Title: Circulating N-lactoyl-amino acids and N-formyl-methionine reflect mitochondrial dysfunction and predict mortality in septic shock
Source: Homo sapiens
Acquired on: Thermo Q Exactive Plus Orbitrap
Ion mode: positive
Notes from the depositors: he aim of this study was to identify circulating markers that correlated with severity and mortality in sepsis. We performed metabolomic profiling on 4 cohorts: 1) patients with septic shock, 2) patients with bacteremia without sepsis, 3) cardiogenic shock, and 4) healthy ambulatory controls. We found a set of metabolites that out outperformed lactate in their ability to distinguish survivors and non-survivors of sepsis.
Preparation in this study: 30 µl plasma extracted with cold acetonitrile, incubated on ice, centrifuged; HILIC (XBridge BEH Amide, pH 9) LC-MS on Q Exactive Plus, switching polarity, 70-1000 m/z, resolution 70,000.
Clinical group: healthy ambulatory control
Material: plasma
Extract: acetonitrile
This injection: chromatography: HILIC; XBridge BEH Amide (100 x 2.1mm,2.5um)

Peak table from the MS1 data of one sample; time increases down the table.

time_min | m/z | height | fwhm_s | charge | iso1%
2.44 | 452.277 | 6.5e4 | 28 | - | -
2.44 | 134.081 | 5.6e4 | 7 | - | -
2.44 | 532.280 | 5.0e4 | 7 | - | -
2.44 | 466.292 | 4.9e4 | 22 | - | -
2.44 | 148.097 | 4.8e4 | 7 | - | -
2.44 | 277.118 | 4.8e4 | 25 | - | -
2.44 | 95.024 | 4.1e4 | 33 | - | -
2.44 | 235.173 | 3.3e4 | 12 | - | -
2.44 | 342.173 | 3.2e4 | 19 | - | -
2.44 | 468.343 | 2.8e4 | 7 | - | -
2.44 | 877.803 | 2.8e4 | 7 | - | -
2.46 | 386.290 | 2.1e5 | 31 | 1 | 30
2.46 | 182.078 | 1.6e5 | 9 | - | -
2.46 | 109.032 | 1.5e5 | 7 | - | -
2.46 | 223.105 | 4.4e4 | 16 | - | -
2.46 | 85.040 | 4.3e4 | 27 | - | -
2.46 | 781.555 | 2.9e4 | 18 | - | -
2.46 | 967.634 | 2.9e4 | 10 | - | -
2.48 | 500.275 | 2.5e5 | 14 | 1 | 27
2.48 | 388.305 | 1.5e5 | 29 | 1 | 26
2.48 | 303.236 | 7.4e4 | 24 | - | -
2.48 | 260.059 | 5.5e4 | 12 | - | -
2.48 | 145.097 | 5.2e4 | 11 | - | -
2.48 | 129.102 | 3.8e4 | 10 | - | -
2.48 | 141.004 | 3.4e4 | 9 | - | -
2.50 | 167.056 | 2.3e5 | 13 | 1 | 7
2.50 | 490.290 | 2.2e5 | 12 | 1 | 21
2.50 | 476.276 | 1.8e5 | 22 | 1 | 30
2.50 | 687.185 | 1.1e5 | 8 | 1 | 34
2.50 | 506.264 | 7.3e4 | 10 | 1 | 17
2.50 | 336.216 | 6.6e4 | 26 | - | -
2.50 | 516.249 | 5.0e4 | 9 | - | -
2.55 | 302.232 | 4.7e5 | 21 | - | -
2.55 | 167.079 | 1.3e5 | 10 | - | -
2.55 | 189.038 | 5.0e4 | 11 | - | -
2.55 | 382.258 | 3.2e4 | 30 | - | -
2.55 | 375.098 | 3.0e4 | 38 | - | -
2.57 | 172.040 | 7.8e5 | 5 | - | -
2.57 | 312.217 | 7.6e5 | 22 | 1 | 20
2.57 | 534.316 | 2.0e5 | 33 | - | -
2.57 | 140.068 | 5.7e4 | 18 | - | -
2.57 | 85.028 | 5.7e4 | 10 | - | -
2.57 | 550.290 | 5.1e4 | 30 | - | -
2.57 | 562.347 | 4.5e4 | 16 | 1 | 25
2.57 | 211.020 | 3.3e4 | 14 | - | -
2.61 | 121.072 | 7.3e5 | 10 | 1 | 3
2.61 | 102.066 | 3.3e5 | 11 | 1 | 4
2.61 | 191.017 | 4.5e4 | 10 | - | -
2.61 | 140.071 | 4.1e4 | 11 | - | -
2.63 | 171.088 | 1.1e5 | 14 | - | -
2.63 | 488.277 | 1.0e5 | 35 | 1 | 29
2.63 | 470.287 | 8.5e4 | 24 | 1 | 34
2.63 | 237.038 | 7.2e4 | 13 | - | -
2.63 | 188.014 | 7.0e4 | 9 | - | -
2.63 | 535.319 | 5.5e4 | 33 | - | -
2.63 | 234.043 | 4.5e4 | 15 | - | -
2.63 | 326.196 | 3.7e4 | 20 | - | -
2.63 | 105.037 | 2.9e4 | 15 | - | -
2.65 | 86.060 | 4.7e5 | 15 | 1 | 5
2.65 | 199.082 | 4.1e5 | 13 | 1 | 6
2.65 | 150.058 | 3.4e5 | 14 | - | -
2.65 | 358.258 | 2.4e5 | 26 | 1 | 23
2.65 | 208.111 | 3.5e4 | 11 | - | -
2.65 | 186.056 | 3.2e4 | 10 | - | -
2.65 | 89.071 | 2.8e4 | 51 | - | -
2.67 | 291.252 | 5.8e4 | 6 | - | -
2.67 | 174.091 | 5.6e4 | 10 | - | -
2.67 | 90.037 | 4.2e4 | 15 | - | -
2.69 | 221.064 | 1.9e5 | 13 | 1 | 8
2.69 | 307.263 | 3.6e4 | 37 | - | -
2.71 | 356.243 | 9.5e4 | 33 | - | -
2.71 | 267.077 | 7.8e4 | 13 | - | -
2.73 | 432.310 | 7.1e5 | 38 | 1 | 28
2.73 | 300.217 | 5.2e5 | 20 | - | -
2.73 | 414.300 | 4.0e5 | 38 | 1 | 30
2.73 | 167.093 | 3.6e5 | 14 | 1 | 8
2.73 | 128.953 | 9.8e4 | 16 | - | -
2.73 | 467.348 | 7.4e4 | 39 | 1 | 31
2.73 | 289.252 | 7.3e4 | 37 | - | -
2.73 | 211.119 | 4.6e4 | 13 | - | -
2.73 | 229.143 | 2.8e4 | 23 | - | -
2.76 | 512.334 | 7.4e5 | 37 | 1 | 24
2.76 | 271.165 | 1.7e5 | 31 | 1 | 14
2.76 | 142.061 | 1.1e5 | 13 | - | -
2.76 | 158.081 | 7.8e4 | 13 | - | -
2.76 | 235.119 | 6.8e4 | 14 | - | -
2.76 | 245.096 | 5.0e4 | 11 | - | -
2.76 | 144.927 | 3.8e4 | 16 | - | -
2.76 | 291.214 | 3.4e4 | 20 | - | -
2.76 | 123.941 | 3.1e4 | 25 | - | -
2.76 | 88.058 | 3.0e4 | 45 | - | -
2.78 | 199.108 | 3.1e5 | 14 | 1 | 10
2.78 | 204.134 | 1.1e5 | 11 | - | -
2.78 | 168.063 | 4.2e4 | 10 | - | -
2.82 | 146.081 | 5.2e5 | 11 | 1 | 7
2.82 | 128.082 | 3.1e5 | 9 | 1 | 6
2.82 | 432.346 | 6.4e4 | 14 | 1 | 34
2.82 | 212.103 | 5.3e4 | 11 | - | -
2.82 | 248.168 | 4.9e4 | 21 | - | -
2.82 | 234.085 | 3.6e4 | 13 | - | -
